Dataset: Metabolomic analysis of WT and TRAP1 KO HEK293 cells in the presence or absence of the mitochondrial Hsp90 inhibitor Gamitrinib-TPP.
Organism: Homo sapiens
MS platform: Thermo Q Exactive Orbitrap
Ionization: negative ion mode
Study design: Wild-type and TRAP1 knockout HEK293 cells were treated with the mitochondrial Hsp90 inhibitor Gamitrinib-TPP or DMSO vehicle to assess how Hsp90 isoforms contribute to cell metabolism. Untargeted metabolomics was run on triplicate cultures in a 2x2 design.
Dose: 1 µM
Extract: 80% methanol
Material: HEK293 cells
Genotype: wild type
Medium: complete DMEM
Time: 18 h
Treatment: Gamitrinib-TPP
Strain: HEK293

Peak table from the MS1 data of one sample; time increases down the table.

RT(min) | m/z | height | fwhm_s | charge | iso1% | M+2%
11.77 | 187.061 | 4.3e4 | 36 | - | - | -
11.77 | 129.970 | 4.2e4 | 26 | - | - | -
11.77 | 159.103 | 3.5e4 | 37 | - | - | -
11.79 | 359.045 | 1.7e5 | 18 | - | - | -
11.79 | 132.024 | 1.4e5 | 7 | - | - | -
11.79 | 229.083 | 1.2e5 | 16 | - | - | -
11.79 | 506.098 | 9.6e4 | 13 | - | - | -
11.79 | 94.030 | 4.8e4 | 21 | - | - | -
11.79 | 528.080 | 4.6e4 | 8 | - | - | -
11.79 | 493.051 | 3.1e4 | 11 | - | - | -
11.81 | 220.028 | 2.6e5 | 14 | - | - | -
11.81 | 257.078 | 1.9e5 | 13 | - | - | -
11.81 | 460.026 | 8.4e4 | 7 | - | - | -
11.81 | 202.018 | 8.3e4 | 8 | - | - | -
11.81 | 344.019 | 4.2e4 | 10 | - | - | -
11.81 | 337.052 | 4.1e4 | 19 | - | - | -
11.81 | 272.883 | 3.9e4 | 8 | - | - | -
11.83 | 267.072 | 1.5e5 | 16 | - | - | -
11.83 | 95.976 | 1.2e5 | 16 | - | - | -
11.83 | 368.063 | 9.5e4 | 15 | - | - | -
11.83 | 241.012 | 7.7e4 | 15 | - | - | -
11.83 | 169.026 | 5.4e4 | 14 | - | - | -
11.83 | 441.080 | 4.8e4 | 7 | - | - | -
11.83 | 375.019 | 3.9e4 | 7 | - | - | -
11.83 | 117.031 | 3.8e4 | 9 | - | - | -
11.83 | 136.007 | 3.6e4 | 22 | - | - | -
11.83 | 118.030 | 2.8e4 | 10 | - | - | -
11.85 | 132.025 | 3.1e5 | 7 | - | - | -
11.85 | 194.906 | 3.0e5 | 35 | - | - | -
11.85 | 323.047 | 1.8e5 | 9 | - | - | -
11.85 | 140.986 | 1.2e5 | 182 | - | - | -
11.85 | 88.988 | 7.4e4 | 18 | - | - | -
11.85 | 325.184 | 5.8e4 | 10 | - | - | -
11.85 | 317.040 | 4.9e4 | 5 | - | - | -
11.85 | 186.041 | 4.9e4 | 18 | - | - | -
11.85 | 351.094 | 4.8e4 | 11 | - | - | -
11.85 | 258.039 | 4.4e4 | 8 | - | - | -
11.85 | 363.098 | 3.2e4 | 11 | - | - | -
11.85 | 164.035 | 2.9e4 | 7 | - | - | -
11.87 | 305.996 | 2.4e5 | 10 | - | - | -
11.87 | 173.045 | 1.4e5 | 27 | - | - | -
11.87 | 266.005 | 9.8e4 | 17 | - | - | -
11.87 | 383.052 | 8.8e4 | 16 | - | - | -
11.87 | 259.057 | 7.2e4 | 9 | - | - | -
11.87 | 206.002 | 7.2e4 | 13 | - | - | -
11.87 | 269.942 | 6.3e4 | 5 | - | - | -
11.87 | 195.906 | 5.2e4 | 9 | - | - | -
11.87 | 474.047 | 3.7e4 | 5 | - | - | -
11.87 | 120.032 | 2.5e4 | 13 | - | - | -
11.89 | 287.050 | 2.7e5 | 9 | - | - | -
11.89 | 133.027 | 1.8e5 | 12 | - | - | -
11.89 | 191.020 | 9.2e4 | 15 | - | - | -
11.89 | 383.973 | 8.5e4 | 12 | - | - | -
11.89 | 345.029 | 8.1e4 | 9 | - | - | -
11.89 | 188.046 | 7.8e4 | 6 | - | - | -
11.89 | 766.121 | 5.0e4 | 15 | - | - | -
11.89 | 169.087 | 4.9e4 | 13 | - | - | -
11.89 | 280.020 | 4.2e4 | 9 | - | - | -
11.89 | 99.028 | 3.2e4 | 20 | - | - | -
11.89 | 519.075 | 2.9e4 | 12 | - | - | -
11.91 | 250.031 | 2.6e5 | 20 | - | - | -
11.91 | 214.034 | 2.4e5 | 11 | - | - | -
11.91 | 165.019 | 1.8e5 | 42 | - | - | -
11.91 | 188.963 | 1.6e5 | 12 | - | - | -
11.91 | 266.940 | 1.2e5 | 12 | - | - | -
11.91 | 71.014 | 8.1e4 | 20 | - | - | -
11.91 | 450.173 | 7.1e4 | 7 | - | - | -
11.91 | 329.031 | 6.5e4 | 10 | - | - | -
11.91 | 128.073 | 4.7e4 | 26 | - | - | -
11.91 | 253.050 | 4.4e4 | 11 | - | - | -
11.91 | 219.176 | 2.8e4 | 9 | - | - | -
11.93 | 382.551 | 3.5e5 | 15 | - | - | -
11.93 | 236.015 | 1.9e5 | 10 | - | - | -
11.93 | 326.109 | 1.3e5 | 17 | - | - | -
11.93 | 154.012 | 1.2e5 | 9 | - | - | -
11.93 | 332.034 | 7.4e4 | 21 | - | - | -
11.93 | 312.094 | 6.6e4 | 11 | - | - | -
11.93 | 251.989 | 6.4e4 | 10 | - | - | -
11.93 | 283.105 | 6.1e4 | 10 | - | - | -
11.93 | 142.026 | 5.5e4 | 31 | - | - | -
11.93 | 187.073 | 5.2e4 | 20 | - | - | -
11.93 | 165.041 | 4.7e4 | 26 | - | - | -
11.95 | 115.077 | 2.1e5 | 490 | - | - | -
11.95 | 291.049 | 2.0e5 | 11 | - | - | -
11.95 | 175.047 | 8.6e4 | 14 | - | - | -
11.95 | 101.036 | 7.9e4 | 443 | - | - | -
11.95 | 318.018 | 7.8e4 | 7 | - | - | -
11.95 | 192.988 | 6.4e4 | 16 | - | - | -
11.95 | 219.087 | 4.7e4 | 12 | - | - | -
11.95 | 91.029 | 3.4e4 | 28 | - | - | -
11.97 | 217.003 | 3.4e5 | 102 | - | - | -
11.97 | 366.109 | 2.3e5 | 14 | - | - | -
11.97 | 115.051 | 7.3e4 | 440 | - | - | -
11.97 | 116.044 | 7.2e4 | 58 | - | - | -
11.97 | 233.067 | 6.2e4 | 12 | - | - | -
11.97 | 256.237 | 5.8e4 | 299 | - | - | -
11.97 | 362.008 | 5.7e4 | 17 | - | - | -
11.97 | 187.991 | 3.9e4 | 9 | - | - | -
11.97 | 133.052 | 3.7e4 | 6 | - | - | -
11.97 | 201.040 | 3.6e4 | 23 | - | - | -
11.97 | 232.060 | 3.2e4 | 9 | - | - | -
11.99 | 189.989 | 1.0e5 | 11 | - | - | -
11.99 | 236.993 | 4.0e4 | 41 | - | - | -
11.99 | 362.022 | 3.4e4 | 21 | - | - | -
12.01 | 142.020 | 3.2e5 | 99 | - | - | -
12.01 | 239.087 | 2.3e5 | 15 | - | - | -
12.01 | 157.006 | 8.3e4 | 109 | - | - | -
12.01 | 178.993 | 6.6e4 | 14 | - | - | -
12.01 | 547.169 | 6.0e4 | 12 | - | - | -
12.01 | 168.989 | 5.7e4 | 36 | - | - | -
12.01 | 198.976 | 5.1e4 | 9 | - | - | -
12.01 | 213.017 | 4.3e4 | 12 | - | - | -
12.03 | 124.007 | 3.3e5 | 9 | - | - | -
12.03 | 243.062 | 3.2e5 | 14 | 1 | 11 | -
12.03 | 217.083 | 2.4e5 | 14 | - | - | -
12.03 | 247.094 | 2.4e5 | 12 | - | - | -
12.03 | 300.049 | 2.1e5 | 15 | - | - | -
12.03 | 141.031 | 2.1e5 | 609 | - | - | -
12.03 | 98.967 | 1.8e5 | 10 | - | - | -
12.03 | 156.999 | 1.7e5 | 486 | - | - | -
12.03 | 157.051 | 1.5e5 | 29 | - | - | -
12.03 | 239.094 | 1.4e5 | 16 | - | - | -
12.03 | 179.063 | 1.4e5 | 14 | - | - | -
12.03 | 293.011 | 1.4e5 | 10 | - | - | -
12.03 | 270.102 | 1.4e5 | 104 | - | - | -
12.03 | 189.054 | 1.1e5 | 11 | - | - | -
12.03 | 225.987 | 9.8e4 | 16 | - | - | -
12.03 | 179.067 | 9.6e4 | 14 | - | - | -
12.03 | 150.002 | 8.7e4 | 485 | - | - | -
12.03 | 217.019 | 8.2e4 | 15 | - | - | -
12.03 | 131.046 | 5.9e4 | 15 | - | - | -
12.03 | 124.992 | 5.7e4 | 30 | - | - | -
12.03 | 355.041 | 5.4e4 | 12 | - | - | -
12.03 | 179.035 | 5.3e4 | 59 | - | - | -
12.03 | 238.983 | 5.3e4 | 16 | - | - | -
12.03 | 278.981 | 5.3e4 | 12 | - | - | -
12.03 | 174.992 | 4.9e4 | 52 | - | - | -
12.03 | 262.070 | 3.7e4 | 7 | - | - | -
12.03 | 152.047 | 3.5e4 | 5 | - | - | -
12.03 | 180.030 | 3.5e4 | 24 | - | - | -
12.05 | 118.970 | 1.2e5 | 18 | - | - | -
12.05 | 360.011 | 9.9e4 | 20 | - | - | -
12.05 | 169.098 | 8.0e4 | 40 | - | - | -
12.05 | 123.009 | 7.0e4 | 260 | - | - | -
12.05 | 292.042 | 6.3e4 | 9 | - | - | -
12.05 | 390.102 | 6.0e4 | 14 | - | - | -
12.05 | 295.007 | 5.3e4 | 5 | - | - | -
12.05 | 278.088 | 3.9e4 | 18 | - | - | -
12.08 | 162.041 | 3.2e5 | 15 | - | - | -
12.08 | 242.052 | 3.0e5 | 16 | - | - | -
12.08 | 125.024 | 1.4e5 | 19 | - | - | -
12.08 | 412.084 | 9.0e4 | 9 | - | - | -
12.08 | 237.125 | 9.0e4 | 37 | - | - | -
12.08 | 330.081 | 8.9e4 | 12 | - | - | -
12.08 | 210.038 | 7.0e4 | 11 | - | - | -
12.08 | 321.068 | 4.5e4 | 10 | - | - | -
12.08 | 572.117 | 3.3e4 | 6 | - | - | -
12.10 | 209.934 | 2.4e5 | 18 | - | - | -
12.10 | 490.112 | 1.9e5 | 14 | - | - | -
12.10 | 290.088 | 1.5e5 | 12 | - | - | -
12.10 | 116.929 | 1.1e5 | 26 | - | - | -
12.10 | 277.033 | 8.6e4 | 19 | - | - | -
12.10 | 406.903 | 8.5e4 | 18 | - | - | -
12.10 | 269.089 | 8.0e4 | 16 | - | - | -
12.10 | 194.046 | 5.3e4 | 14 | - | - | -
12.10 | 131.091 | 5.2e4 | 45 | - | - | -
12.10 | 169.062 | 4.7e4 | 57 | - | - | -
12.10 | 140.047 | 4.4e4 | 51 | - | - | -
12.10 | 193.035 | 4.3e4 | 11 | - | - | -
12.10 | 128.933 | 4.2e4 | 208 | - | - | -
12.10 | 166.054 | 4.0e4 | 24 | - | - | -
12.10 | 324.083 | 3.9e4 | 16 | - | - | -
12.10 | 438.984 | 3.4e4 | 10 | - | - | -
12.12 | 359.120 | 2.5e5 | 10 | - | - | -
12.12 | 173.958 | 2.4e5 | 24 | - | - | -
12.12 | 117.056 | 2.3e5 | 62 | - | - | -
12.12 | 154.948 | 2.1e5 | 25 | - | - | -
12.12 | 127.001 | 1.9e5 | 99 | - | - | -
12.12 | 162.049 | 1.8e5 | 14 | - | - | -
12.12 | 144.030 | 1.8e5 | 30 | - | - | -
12.12 | 175.061 | 1.7e5 | 36 | - | - | -
12.12 | 282.034 | 1.7e5 | 17 | - | - | -
12.12 | 235.954 | 1.6e5 | 15 | - | - | -
12.12 | 174.955 | 1.6e5 | 28 | - | - | -
12.12 | 246.981 | 1.5e5 | 10 | - | - | -
12.12 | 261.060 | 1.3e5 | 12 | - | - | -
12.12 | 298.115 | 1.3e5 | 11 | - | - | -
12.12 | 305.023 | 1.2e5 | 18 | - | - | -
12.12 | 191.056 | 1.1e5 | 30 | - | - | -
12.12 | 181.009 | 1.0e5 | 24 | - | - | -
12.12 | 463.094 | 9.0e4 | 15 | - | - | -
12.12 | 221.012 | 8.8e4 | 14 | - | - | -
12.12 | 365.032 | 8.7e4 | 11 | - | - | -
12.12 | 263.012 | 8.5e4 | 11 | - | - | -
12.12 | 321.080 | 7.7e4 | 17 | - | - | -
12.12 | 325.126 | 7.4e4 | 15 | - | - | -
12.12 | 82.041 | 6.8e4 | 126 | - | - | -
12.12 | 143.021 | 6.2e4 | 24 | - | - | -
12.12 | 204.971 | 6.0e4 | 13 | - | - | -
12.12 | 284.099 | 5.6e4 | 10 | - | - | -
12.12 | 343.062 | 5.5e4 | 11 | - | - | -
12.12 | 195.906 | 5.3e4 | 11 | - | - | -
12.12 | 233.979 | 5.2e4 | 19 | - | - | -
12.12 | 258.982 | 5.0e4 | 17 | - | - | -
12.12 | 238.994 | 4.9e4 | 16 | - | - | -
12.12 | 272.883 | 4.9e4 | 14 | - | - | -
12.12 | 113.061 | 4.9e4 | 24 | - | - | -
12.12 | 262.955 | 4.7e4 | 11 | - | - | -
12.12 | 124.052 | 4.3e4 | 35 | - | - | -
12.12 | 108.020 | 4.2e4 | 9 | - | - | -
12.12 | 287.912 | 3.7e4 | 11 | - | - | -
12.12 | 158.989 | 3.5e4 | 45 | - | - | -
12.12 | 176.057 | 3.3e4 | 6 | - | - | -
12.14 | 233.078 | 2.3e5 | 14 | - | - | -
12.14 | 254.961 | 7.6e4 | 16 | - | - | -
12.14 | 123.057 | 6.1e4 | 178 | - | - | -
12.14 | 299.006 | 5.5e4 | 8 | - | - | -
12.14 | 387.027 | 4.6e4 | 11 | - | - | -
12.14 | 139.051 | 3.8e4 | 65 | - | - | -
12.14 | 328.985 | 3.8e4 | 11 | - | - | -
12.14 | 280.104 | 3.4e4 | 8 | - | - | -
12.14 | 204.051 | 3.3e4 | 9 | - | - | -
12.16 | 265.083 | 1.4e5 | 14 | - | - | -
12.16 | 335.013 | 8.5e4 | 13 | - | - | -
12.16 | 274.992 | 5.7e4 | 13 | - | - | -
12.16 | 351.070 | 5.4e4 | 10 | - | - | -
12.16 | 218.941 | 4.5e4 | 59 | - | - | -
12.16 | 310.902 | 4.2e4 | 10 | - | - | -
12.16 | 145.087 | 4.1e4 | 51 | - | - | -
12.16 | 144.042 | 3.6e4 | 15 | - | - | -
12.16 | 260.976 | 3.4e4 | 10 | - | - | -
12.18 | 175.025 | 1.7e5 | 13 | - | - | -
12.18 | 162.023 | 1.4e5 | 16 | - | - | -
12.18 | 221.025 | 1.4e5 | 64 | - | - | -
12.18 | 258.038 | 1.2e5 | 14 | - | - | -
12.18 | 212.929 | 5.4e4 | 16 | - | - | -
12.18 | 183.103 | 3.7e4 | 22 | - | - | -
12.18 | 164.036 | 3.2e4 | 31 | - | - | -
12.18 | 182.046 | 3.0e4 | 21 | - | - | -
12.18 | 102.031 | 2.9e4 | 18 | - | - | -
12.20 | 286.912 | 2.7e5 | 14 | - | - | -
12.20 | 232.925 | 2.1e5 | 15 | - | - | -
12.20 | 288.909 | 1.0e5 | 15 | - | - | -
12.20 | 211.931 | 9.4e4 | 19 | - | - | -
12.20 | 228.965 | 7.2e4 | 8 | - | - | -
12.20 | 142.026 | 4.6e4 | 46 | - | - | -
12.20 | 128.040 | 3.1e4 | 6 | - | - | -
12.20 | 117.031 | 2.8e4 | 18 | - | - | -
12.20 | 111.045 | 2.6e4 | 14 | - | - | -
12.22 | 275.125 | 1.0e5 | 14 | - | - | -
12.22 | 118.041 | 2.7e4 | 10 | - | - | -
12.22 | 258.921 | 2.6e4 | 8 | - | - | -
12.25 | 253.010 | 2.8e5 | 12 | - | - | -
12.25 | 425.984 | 1.1e5 | 13 | - | - | -
12.25 | 133.014 | 1.0e5 | 9 | - | - | -
12.25 | 356.995 | 6.0e4 | 12 | - | - | -
12.25 | 174.024 | 5.5e4 | 11 | - | - | -
12.25 | 336.899 | 5.4e4 | 16 | - | - | -
12.25 | 234.976 | 4.8e4 | 21 | - | - | -
12.25 | 165.031 | 4.6e4 | 45 | - | - | -
12.25 | 169.051 | 3.5e4 | 29 | - | - | -
12.25 | 122.033 | 3.3e4 | 31 | - | - | -
12.25 | 103.004 | 2.9e4 | 10 | - | - | -
12.27 | 278.026 | 2.0e5 | 8 | - | - | -
12.27 | 78.959 | 1.8e5 | 8 | - | - | -
12.27 | 256.044 | 1.7e5 | 10 | - | - | -
12.27 | 274.105 | 1.3e5 | 15 | - | - | -
12.27 | 155.071 | 1.1e5 | 491 | - | - | -
12.27 | 368.036 | 6.2e4 | 6 | - | - | -
12.27 | 196.073 | 6.0e4 | 16 | - | - | -
12.27 | 231.999 | 5.4e4 | 6 | - | - | -
12.27 | 131.986 | 3.7e4 | 97 | - | - | -
12.27 | 220.887 | 3.5e4 | 41 | - | - | -
12.27 | 153.056 | 3.4e4 | 13 | - | - | -
12.27 | 276.932 | 2.7e4 | 8 | - | - | -
12.29 | 174.051 | 2.8e5 | 14 | - | - | -
12.29 | 207.045 | 1.6e5 | 14 | - | - | -
12.29 | 173.979 | 1.5e5 | 9 | - | - | -
12.29 | 174.028 | 1.2e5 | 12 | - | - | -
12.29 | 196.023 | 1.1e5 | 10 | - | - | -
12.29 | 237.055 | 9.3e4 | 19 | - | - | -
12.29 | 348.006 | 8.8e4 | 19 | - | - | -
12.29 | 371.071 | 7.6e4 | 8 | - | - | -
12.29 | 144.111 | 6.1e4 | 278 | - | - | -
12.29 | 294.000 | 5.0e4 | 8 | - | - | -
12.29 | 142.015 | 4.7e4 | 50 | - | - | -
12.29 | 325.045 | 4.3e4 | 8 | - | - | -
12.29 | 100.986 | 3.9e4 | 20 | - | - | -
12.29 | 84.009 | 3.1e4 | 19 | - | - | -
12.29 | 281.249 | 2.7e4 | 13 | - | - | -
12.31 | 243.042 | 3.0e5 | 14 | - | - | -
12.31 | 253.050 | 1.8e5 | 26 | - | - | -
12.31 | 404.024 | 6.5e4 | 6 | - | - | -
12.31 | 284.268 | 5.5e4 | 67 | - | - | -
12.31 | 412.074 | 4.7e4 | 8 | - | - | -
12.31 | 151.026 | 3.6e4 | 36 | - | - | -
12.31 | 156.013 | 3.2e4 | 15 | - | - | -
12.31 | 117.039 | 3.1e4 | 8 | - | - | -
12.31 | 418.091 | 3.0e4 | 5 | - | - | -
12.33 | 248.984 | 3.2e5 | 24 | - | - | -
12.33 | 476.060 | 6.5e4 | 7 | - | - | -
12.33 | 163.040 | 5.3e4 | 32 | - | - | -
12.33 | 396.016 | 4.4e4 | 9 | - | - | -
12.33 | 172.062 | 4.3e4 | 57 | - | - | -
12.33 | 216.013 | 4.2e4 | 6 | - | - | -
12.33 | 558.067 | 4.1e4 | 16 | - | - | -
12.35 | 349.089 | 1.7e5 | 10 | - | - | -
12.35 | 326.961 | 1.5e5 | 24 | - | - | -
12.35 | 385.077 | 1.2e5 | 10 | - | - | -
12.35 | 71.014 | 1.0e5 | 20 | - | - | -
12.35 | 212.963 | 9.9e4 | 16 | - | - | -
12.35 | 407.059 | 8.5e4 | 10 | - | - | -
12.35 | 171.041 | 6.5e4 | 26 | - | - | -
12.35 | 343.020 | 6.3e4 | 14 | - | - | -
12.35 | 260.023 | 6.1e4 | 21 | - | - | -
12.35 | 151.061 | 5.4e4 | 414 | - | - | -
12.35 | 185.057 | 4.6e4 | 27 | - | - | -
12.35 | 701.156 | 3.6e4 | 6 | - | - | -
12.35 | 640.148 | 3.3e4 | 6 | - | - | -
12.35 | 155.010 | 3.1e4 | 10 | - | - | -
12.35 | 219.176 | 3.0e4 | 16 | - | - | -
12.35 | 144.981 | 2.6e4 | 14 | - | - | -
12.37 | 393.074 | 2.2e5 | 10 | - | - | -
12.37 | 244.982 | 1.2e5 | 323 | - | - | -
12.37 | 454.078 | 1.2e5 | 16 | - | - | -
12.37 | 465.029 | 1.1e5 | 17 | - | - | -
12.37 | 487.010 | 4.4e4 | 16 | - | - | -
12.37 | 194.989 | 4.0e4 | 40 | - | - | -
12.37 | 618.099 | 3.9e4 | 6 | - | - | -
12.37 | 267.987 | 3.3e4 | 16 | - | - | -
12.39 | 382.042 | 1.3e5 | 12 | - | - | -
12.39 | 311.977 | 5.8e4 | 15 | - | - | -
12.39 | 134.028 | 5.4e4 | 18 | - | - | -
12.39 | 187.098 | 5.4e4 | 46 | - | - | -
12.39 | 459.021 | 5.1e4 | 12 | - | - | -
12.39 | 151.051 | 4.3e4 | 32 | - | - | -
12.39 | 909.100 | 3.0e4 | 10 | - | - | -
12.41 | 140.012 | 1.0e5 | 29 | - | - | -
12.41 | 665.120 | 5.6e4 | 11 | - | - | -
12.41 | 222.059 | 5.4e4 | 16 | - | - | -
12.41 | 186.041 | 5.3e4 | 20 | - | - | -
12.41 | 145.026 | 3.9e4 | 241 | - | - | -
12.41 | 288.084 | 3.9e4 | 12 | - | - | -
12.41 | 185.155 | 3.2e4 | 14 | - | - | -
12.43 | 211.026 | 3.4e5 | 13 | - | - | -
12.43 | 259.023 | 1.7e5 | 16 | - | - | -
12.43 | 313.045 | 1.6e5 | 16 | - | - | -
12.43 | 843.155 | 1.6e5 | 10 | 1 | 26 | -
12.43 | 865.137 | 1.4e5 | 11 | 1 | 23 | -
12.43 | 448.113 | 5.3e4 | 17 | - | - | -
12.43 | 193.015 | 4.5e4 | 10 | - | - | -
12.43 | 643.137 | 3.9e4 | 9 | - | - | -
12.43 | 348.087 | 3.6e4 | 7 | - | - | -
12.43 | 307.997 | 3.2e4 | 10 | - | - | -
12.45 | 654.089 | 2.8e5 | 12 | 1 | 17 | -
12.45 | 289.995 | 2.3e5 | 11 | - | - | -
12.45 | 679.175 | 1.6e5 | 11 | 1 | 26 | -
12.45 | 247.985 | 1.2e5 | 17 | - | - | -
12.45 | 391.021 | 7.1e4 | 31 | - | - | -
12.45 | 887.120 | 7.1e4 | 9 | - | - | -
12.45 | 481.031 | 6.6e4 | 15 | - | - | -
12.45 | 344.039 | 6.2e4 | 10 | - | - | -
12.45 | 292.019 | 4.4e4 | 13 | - | - | -
12.45 | 201.017 | 4.2e4 | 9 | - | - | -
12.45 | 305.045 | 3.7e4 | 9 | - | - | -
12.45 | 301.027 | 2.9e4 | 9 | - | - | -
12.45 | 182.046 | 2.8e4 | 9 | - | - | -
12.47 | 273.038 | 3.4e5 | 16 | 1 | 10 | -
12.47 | 335.158 | 2.3e5 | 17 | 1 | 16 | -
12.47 | 135.045 | 1.5e5 | 16 | - | - | -
12.47 | 637.064 | 1.4e5 | 11 | - | - | -
12.47 | 676.073 | 9.8e4 | 15 | - | - | -
12.47 | 499.042 | 8.1e4 | 13 | - | - | -
12.47 | 337.001 | 7.6e4 | 13 | - | - | -
12.47 | 403.054 | 5.0e4 | 10 | - | - | -
12.47 | 256.992 | 4.8e4 | 53 | - | - | -
12.47 | 139.040 | 4.2e4 | 21 | - | - | -
12.47 | 142.996 | 4.1e4 | 14 | - | - | -
12.47 | 248.973 | 3.4e4 | 24 | - | - | -
12.47 | 128.072 | 2.9e4 | 11 | - | - | -
12.47 | 133.052 | 2.9e4 | 6 | - | - | -
12.47 | 327.999 | 2.5e4 | 18 | - | - | -
12.49 | 189.040 | 6.7e4 | 37 | - | - | -
12.49 | 151.040 | 6.0e4 | 110 | - | - | -
12.49 | 351.016 | 5.6e4 | 12 | - | - | -
12.49 | 517.112 | 5.5e4 | 17 | - | - | -
12.49 | 209.950 | 5.1e4 | 12 | - | - | -
12.51 | 365.983 | 1.0e5 | 13 | - | - | -
12.51 | 461.972 | 3.8e4 | 6 | - | - | -
12.51 | 380.027 | 3.8e4 | 7 | - | - | -
12.51 | 261.073 | 3.6e4 | 7 | - | - | -
12.51 | 128.040 | 2.7e4 | 17 | - | - | -
12.51 | 391.059 | 2.7e4 | 7 | - | - | -
12.51 | 144.042 | 2.5e4 | 9 | - | - | -
12.53 | 504.000 | 1.6e5 | 11 | - | - | -
12.53 | 294.083 | 9.8e4 | 15 | - | - | -
12.53 | 383.994 | 9.4e4 | 12 | - | - | -
12.53 | 401.006 | 8.0e4 | 12 | - | - | -
12.53 | 293.136 | 6.6e4 | 15 | - | - | -
12.53 | 198.958 | 6.1e4 | 12 | - | - | -
